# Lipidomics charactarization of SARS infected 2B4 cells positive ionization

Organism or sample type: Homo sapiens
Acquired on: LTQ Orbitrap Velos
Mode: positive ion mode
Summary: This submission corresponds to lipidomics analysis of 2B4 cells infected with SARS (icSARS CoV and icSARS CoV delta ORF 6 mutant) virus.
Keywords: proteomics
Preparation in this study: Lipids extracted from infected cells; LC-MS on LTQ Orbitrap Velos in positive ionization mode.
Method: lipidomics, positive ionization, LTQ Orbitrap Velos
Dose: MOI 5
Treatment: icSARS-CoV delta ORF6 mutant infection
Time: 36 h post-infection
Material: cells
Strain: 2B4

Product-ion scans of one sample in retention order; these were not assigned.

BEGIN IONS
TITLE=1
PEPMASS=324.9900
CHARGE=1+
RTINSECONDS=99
102.1183 3
111.0229 5
133.1594 3
135.1557 4
149.1511 3
183.2262 4
195.1609 3
211.1552 5
213.0537 5
221.1203 7
224.1666 4
226.1662 4
227.2368 5
244.9638 4
247.1437 4
253.2566 4
255.2788 11
263.1072 9
265.2550 8
267.2676 5
269.1540 22
278.0291 5
279.1292 7
280.0954 3
281.0417 8
283.0839 8
290.3088 17
291.2617 3
293.3359 4
297.3153 9
302.0284 5
306.2081 15
307.1858 100
308.2320 39
316.0726 7
316.9160 3
END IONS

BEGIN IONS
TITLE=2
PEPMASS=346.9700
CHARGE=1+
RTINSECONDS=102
100.8844 2
108.0437 100
109.0466 4
136.0593 3
224.1804 3
254.0437 7
269.9759 7
272.2490 3
289.2576 2
291.0733 2
311.0383 7
329.0496 25
END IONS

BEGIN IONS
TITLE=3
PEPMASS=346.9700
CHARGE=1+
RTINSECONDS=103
87.1198 3
108.0601 17
151.1383 3
175.0876 3
203.1398 2
221.2329 2
235.1606 2
239.1738 5
247.1008 5
257.1743 2
273.1543 4
286.1505 3
287.2773 4
289.0912 2
290.8972 8
301.1451 4
303.0963 7
305.2399 3
311.2175 7
312.8349 2
319.3215 8
324.1761 3
327.0153 2
329.1713 100
330.1644 12
330.9664 6
338.2784 4
END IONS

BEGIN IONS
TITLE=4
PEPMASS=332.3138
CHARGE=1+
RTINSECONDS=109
103.9121 6
108.0430 15
109.0475 11
122.1174 32
176.9272 9
178.0481 6
211.0686 5
212.0750 6
224.1099 21
242.1383 4
252.1281 5
253.0708 17
254.0272 20
254.8943 27
256.0247 10
257.0394 6
258.1150 5
259.0241 4
260.0510 4
261.0704 14
266.1227 5
270.2994 20
271.0122 6
276.1516 6
284.2868 28
286.1311 4
288.2462 13
289.0620 7
290.2268 25
291.1216 4
296.2190 11
301.9373 7
305.1793 4
314.0984 100
315.2229 50
316.1407 4
END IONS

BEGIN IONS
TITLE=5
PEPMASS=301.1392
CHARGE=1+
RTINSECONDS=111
111.9206 1
125.0960 3
128.0984 2
146.0471 1
171.1005 5
189.0162 2
189.1084 2
218.0621 2
226.7488 1
240.2307 9
245.0748 3
246.9389 2
263.9832 2
283.1331 2
301.1396 100
END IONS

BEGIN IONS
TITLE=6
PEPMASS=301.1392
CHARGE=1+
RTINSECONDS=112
123.0829 3
135.0549 3
163.1227 3
168.0051 3
171.1461 4
173.0878 8
181.1583 2
185.1171 11
189.0213 5
200.1819 3
210.9265 4
212.0936 3
214.9466 2
225.0453 3
226.2874 7
227.1213 35
227.9240 5
240.2271 37
241.2484 9
243.1862 3
244.0746 14
245.0995 9
255.2721 20
256.0660 2
257.1883 6
259.1573 9
260.1790 5
265.2314 5
269.1610 7
272.1481 2
274.0822 5
283.0866 100
284.1956 31
285.1087 10
290.6786 6
291.9299 8
END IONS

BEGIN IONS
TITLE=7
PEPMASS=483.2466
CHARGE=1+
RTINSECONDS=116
171.1577 2
199.0877 4
201.1328 3
227.2096 14
239.1946 2
267.2864 3
281.1280 3
295.1226 3
313.3610 3
336.3941 2
397.0957 3
410.2932 2
411.3681 2
414.1074 2
415.1783 88
420.2005 2
421.2090 2
422.1670 3
423.2110 5
425.2318 2
437.2662 4
439.1588 11
440.1743 2
447.1231 8
461.9709 2
463.1014 2
465.1110 100
466.2242 28
474.1403 8
474.7959 7
477.2963 2
END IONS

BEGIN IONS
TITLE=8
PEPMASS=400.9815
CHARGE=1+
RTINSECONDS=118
119.0530 4
201.1161 13
203.0497 3
227.2663 5
233.2425 3
245.1330 3
281.3347 5
283.2699 5
294.9781 4
299.1812 31
300.1170 42
301.2082 17
311.3801 5
312.2282 5
313.0497 3
319.1826 3
325.0802 8
327.0099 3
329.1902 10
337.1217 4
339.2772 4
341.2433 5
345.2127 4
355.1640 3
356.1319 5
357.3363 9
359.0552 6
365.2240 7
366.1570 4
373.2349 3
382.3268 11
383.2133 100
384.1793 28
385.9296 26
392.1463 11
392.7933 9
END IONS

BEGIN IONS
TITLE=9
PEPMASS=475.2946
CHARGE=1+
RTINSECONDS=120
363.1784 9
415.2082 2
416.2162 33
419.1923 100
457.2093 13
458.2067 6
459.0860 2
466.0191 4
END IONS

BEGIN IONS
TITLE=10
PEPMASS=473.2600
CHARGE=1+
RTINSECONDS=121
209.2262 4
238.0786 4
260.8702 8
313.3043 6
319.1500 4
330.1727 4
339.2275 5
351.2524 5
356.2844 4
373.2192 5
375.1807 10
378.0283 4
388.1365 4
393.1936 8
397.4200 5
399.3089 9
400.3666 7
408.8321 4
411.0361 7
413.0477 37
415.3066 13
416.3853 11
417.2379 32
429.2522 27
431.1467 35
437.1730 11
438.3107 6
443.4877 4
445.1621 7
445.9066 4
454.0238 5
455.2026 100
456.2010 41
459.1651 4
464.4144 17
468.0453 4
END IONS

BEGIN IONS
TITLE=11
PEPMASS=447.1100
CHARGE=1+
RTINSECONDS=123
343.0599 4
403.1219 4
416.3409 3
429.0456 22
430.1298 11
431.0976 100
438.2205 4
END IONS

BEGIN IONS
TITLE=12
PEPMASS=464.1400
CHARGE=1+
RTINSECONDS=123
123.0543 28
128.8304 19
163.0291 22
171.0444 23
177.8540 22
240.0000 19
245.1888 24
339.6945 20
404.9386 100
428.9773 31
445.9950 34
END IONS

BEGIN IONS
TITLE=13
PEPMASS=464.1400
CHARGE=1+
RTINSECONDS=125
124.0308 4
196.9679 3
287.8896 2
295.6891 2
320.1642 2
328.9284 3
339.3057 6
345.1372 3
350.3016 4
377.1299 3
383.3478 2
386.1542 3
399.7017 2
402.0919 5
404.1729 6
405.9693 3
407.4825 2
413.3370 2
415.2781 3
418.1388 4
419.3714 3
420.2203 4
421.2097 4
428.3435 5
429.1808 8
440.3538 4
441.0235 2
446.0936 100
447.0685 82
453.1129 2
454.9248 12
455.7073 11
457.1084 3
458.3090 8
END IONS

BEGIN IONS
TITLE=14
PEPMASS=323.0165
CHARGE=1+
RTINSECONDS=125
98.9837 2
174.9993 1
251.0329 3
269.9742 1
295.0219 4
304.0220 10
305.0252 5
323.0161 100
END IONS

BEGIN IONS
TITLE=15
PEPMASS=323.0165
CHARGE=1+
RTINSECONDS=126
128.1559 4
131.0463 2
139.1253 2
153.0666 2
165.0721 4
186.9523 2
191.1132 2
197.1697 2
199.0258 2
205.1455 4
209.1205 4
211.0418 6
213.0264 6
219.1873 3
223.1762 4
235.1206 7
235.9799 2
239.2220 7
244.2043 4
245.1236 5
249.1250 3
261.0753 8
263.2409 6
264.2533 3
267.0202 8
277.1549 9
279.2029 2
286.3441 3
287.2126 18
287.9292 12
290.2635 3
295.2386 5
305.1073 100
306.0822 33
309.1324 6
313.1313 5
END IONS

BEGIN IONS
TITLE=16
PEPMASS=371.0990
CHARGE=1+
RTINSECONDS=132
91.0569 11
111.0430 6
129.0539 6
149.0441 3
161.8497 3
164.9774 2
266.9970 5
268.2628 4
268.9781 6
277.8744 2
285.0079 100
299.0589 4
316.2674 2
329.0519 2
347.8992 3
355.0674 35
END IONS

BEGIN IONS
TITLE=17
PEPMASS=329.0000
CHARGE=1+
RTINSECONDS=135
174.9361 10
176.8553 6
215.2509 2
227.2029 2
250.9535 47
252.9360 100
253.8260 2
269.1452 3
273.2229 3
285.1970 3
310.1549 2
311.1789 43
312.1338 3
END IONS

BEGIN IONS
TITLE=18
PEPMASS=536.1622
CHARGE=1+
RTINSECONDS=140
149.0440 43
167.0544 12
221.0830 11
223.0623 9
225.0416 4
239.0932 4
281.0495 62
299.0600 100
326.9640 3
341.0157 8
344.9740 25
359.0266 14
415.0336 36
520.9147 10
END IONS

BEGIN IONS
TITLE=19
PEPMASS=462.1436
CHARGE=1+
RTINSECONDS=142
390.1871 3
402.6554 5
417.4225 4
418.2185 5
431.1756 3
443.4665 5
444.1818 29
445.0979 100
446.0881 2
452.9536 4
453.8567 3
END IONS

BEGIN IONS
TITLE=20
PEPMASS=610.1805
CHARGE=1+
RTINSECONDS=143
91.0568 4
149.0439 14
167.0545 4
221.0828 27
239.0934 15
268.9763 3
281.0491 14
285.0078 33
299.0599 19
344.9735 6
355.0672 100
400.9825 10
415.0324 6
418.9916 6
END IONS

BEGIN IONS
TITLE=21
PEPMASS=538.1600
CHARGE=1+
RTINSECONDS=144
149.0439 77
150.0426 8
151.0407 17
159.9634 3
167.0545 22
168.0605 3
169.0525 5
221.0828 12
223.0630 11
224.0607 3
225.0574 6
241.0864 4
279.2349 3
281.0493 56
282.0496 27
283.0466 65
299.0598 89
300.0607 41
301.0569 100
328.9607 5
343.0125 14
344.9750 12
345.9763 7
346.9716 30
357.0556 4
359.0251 8
361.0229 22
366.0962 4
415.0295 5
416.0334 7
417.0318 64
417.9011 3
460.9484 17
520.0020 3
521.9131 25
522.9146 15
END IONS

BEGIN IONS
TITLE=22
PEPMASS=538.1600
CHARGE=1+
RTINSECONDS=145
281.0125 9
282.0598 5
283.0508 10
433.3032 2
505.1012 37
519.1812 2
520.1852 14
521.1580 100
END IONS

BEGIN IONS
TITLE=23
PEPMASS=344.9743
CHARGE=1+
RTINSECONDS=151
226.2165 2
233.1769 8
245.2104 2
271.1442 2
285.2052 2
288.3508 4
289.1617 2
298.2354 3
299.2514 2
301.1253 2
313.2585 2
314.9658 4
317.2274 3
326.1612 15
327.1261 100
328.1672 6
329.0542 13
END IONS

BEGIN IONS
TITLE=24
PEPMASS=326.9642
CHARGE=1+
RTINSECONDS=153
95.0851 2
98.9837 56
133.0854 1
153.0695 2
174.9912 14
233.0349 3
250.9984 1
251.0448 2
285.0088 2
308.0607 4
309.0659 1
311.9423 1
326.9617 100
END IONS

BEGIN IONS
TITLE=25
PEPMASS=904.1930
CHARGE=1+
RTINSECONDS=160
344.2854 7
400.0187 10
460.0904 4
545.1838 17
579.1973 5
645.4523 4
677.9146 3
705.3300 5
719.7751 15
736.3632 5
755.3206 11
790.3638 50
814.2251 4
818.1301 14
827.1161 17
844.4808 25
859.3174 13
860.7068 14
861.3863 7
868.4145 14
869.2844 43
874.4780 13
875.1360 8
875.7416 5
883.2233 27
886.2294 100
887.3525 69
888.0114 4
END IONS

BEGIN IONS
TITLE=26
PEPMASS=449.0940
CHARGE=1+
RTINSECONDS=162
393.1780 4
405.1315 2
430.2564 4
431.1646 17
432.0533 100
433.0612 12
439.7892 3
END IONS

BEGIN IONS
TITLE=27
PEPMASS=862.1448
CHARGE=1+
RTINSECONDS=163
208.1105 3
350.7588 7
577.5905 7
583.2217 3
590.3516 3
596.0637 3
607.4233 4
610.4231 3
634.4535 6
645.6891 4
676.6384 5
677.8392 6
699.8330 4
729.7402 5
763.0002 4
763.6832 8
764.7742 4
775.6733 9
788.6264 4
798.3361 4
800.4877 5
801.5331 4
804.3160 4
809.2802 18
813.0037 6
814.6456 3
818.3188 5
819.2122 5
827.0879 52
842.2146 17
843.6377 14
844.4186 39
845.2874 100
845.9607 11
853.4024 3
854.2715 6
END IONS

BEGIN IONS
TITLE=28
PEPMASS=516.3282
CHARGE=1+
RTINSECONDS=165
102.1271 100
138.9413 6
161.9572 5
228.8810 7
313.8289 6
403.0451 8
432.5223 6
448.8250 6
487.1074 9
488.1570 6
489.0620 13
END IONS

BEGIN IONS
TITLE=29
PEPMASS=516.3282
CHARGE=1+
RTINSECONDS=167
219.1435 3
280.0959 4
373.2516 16
383.4481 6
415.2943 6
418.3013 6
421.2093 5
425.4216 5
428.2127 6
441.1347 8
443.7563 4
453.4185 9
454.2449 5
455.2733 6
456.3695 7
459.2702 13
460.4287 18
463.0038 5
465.9412 4
471.4779 4
472.0995 15
473.1295 10
474.1489 5
477.2571 4
481.0135 30
485.0656 7
488.1794 4
489.2320 6
493.7210 6
498.3411 88
499.2976 100
500.2910 8
503.2914 4
505.0848 5
507.1618 23
507.8910 5
END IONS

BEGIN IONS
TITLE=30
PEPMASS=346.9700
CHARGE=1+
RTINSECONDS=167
108.0437 100
120.0846 2
141.9050 2
152.8784 3
163.1720 2
166.1615 2
220.9185 2
239.0776 3
254.0434 9
269.9766 6
284.7917 3
311.0401 6
329.0490 24
END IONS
